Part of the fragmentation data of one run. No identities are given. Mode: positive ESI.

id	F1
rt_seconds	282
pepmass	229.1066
Peak m/z	abundance
211.0703	31
193.1297	78
175.0077	20
163.0188	9
153.0281	15
149.0551	29
147.1041	13
142.9105	9
140.8910	16
137.0096	8
135.1341	7
126.8880	12
112.9304	21
94.9194	100
END

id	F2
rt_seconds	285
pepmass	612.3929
Peak m/z	abundance
594.3755	7
447.2776	54
442.3434	3
431.3149	100
421.2537	8
414.4086	6
413.3019	4
405.2884	16
396.2015	11
END

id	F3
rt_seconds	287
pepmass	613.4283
Peak m/z	abundance
595.1822	8
594.5544	6
497.4434	6
448.2352	37
447.1351	48
432.2959	57
431.2208	100
429.4543	5
421.3440	9
414.3558	5
406.4282	5
405.2092	8
396.1996	7
297.1618	5
END

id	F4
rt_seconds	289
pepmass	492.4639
Peak m/z	abundance
474.1392	20
456.4245	78
455.8195	26
451.3460	13
448.4886	21
432.4948	19
430.0796	14
412.4913	13
392.4394	97
322.2637	24
310.3318	100
241.0796	22
240.1992	29
213.0228	12
END

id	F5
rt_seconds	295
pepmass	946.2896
Peak m/z	abundance
928.1636	20
927.1154	47
909.2993	8
830.1802	11
701.2324	22
700.1137	100
682.2056	53
623.2751	13
605.2327	8
572.2083	7
571.1869	34
424.1211	30
406.0602	13
323.1621	9
END

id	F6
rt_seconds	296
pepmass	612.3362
Peak m/z	abundance
594.3318	7
447.2136	94
431.3127	100
429.4094	7
421.2316	13
413.2557	11
405.2545	9
396.4275	6
384.2647	4
END

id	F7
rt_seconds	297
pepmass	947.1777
Peak m/z	abundance
929.2519	23
928.1408	48
702.1328	39
701.0817	100
700.0746	30
684.2267	15
683.3239	42
682.4993	17
623.0466	12
572.1909	25
571.0618	17
425.1663	18
424.3130	32
406.9670	12
END

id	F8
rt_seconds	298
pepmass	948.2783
Peak m/z	abundance
930.0305	31
929.1467	90
911.4961	13
833.3143	12
703.0856	22
702.1082	100
701.2291	31
684.2059	55
623.0733	12
573.1694	21
426.1275	34
425.1558	13
408.1237	17
378.1426	15
END

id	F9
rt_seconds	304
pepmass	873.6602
Peak m/z	abundance
855.2938	8
854.3647	15
798.5482	100
797.5501	27
780.7131	36
779.5620	9
762.6829	9
754.7154	82
736.6487	26
718.5193	18
685.5616	10
608.7538	9
394.0302	9
310.3469	26
END

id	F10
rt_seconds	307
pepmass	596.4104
Peak m/z	abundance
578.3543	15
431.3287	100
413.3664	10
405.3722	16
396.1075	4
368.3242	4
END

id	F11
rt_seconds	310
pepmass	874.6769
Peak m/z	abundance
856.4877	34
855.5212	72
785.5038	82
784.4951	98
767.6106	22
766.4910	43
748.4157	27
741.6948	56
740.6150	100
723.7923	23
722.6838	68
704.7126	25
380.4592	17
296.1394	36
END

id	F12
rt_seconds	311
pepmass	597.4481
Peak m/z	abundance
432.2458	36
431.3046	100
414.2902	4
413.3079	7
406.4778	6
405.3647	16
396.2940	4
368.1816	3
END

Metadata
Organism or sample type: Streptomyces sp.
Instrument: LCQ Fleet
Study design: Streptomyces sp. ID38640 was cultured and analysed by LC-MS to profile its secondary metabolites, including pseudouridimycin, lydicamycin, ectoine, nocardamine and ulleungdin. Samples include cell extracts and supernatant at two time points.
Sample: medium: M8; time: 24 h; strain: ID38640
Project: Streptomyces sp. ID38640 with associated metabolites
Repository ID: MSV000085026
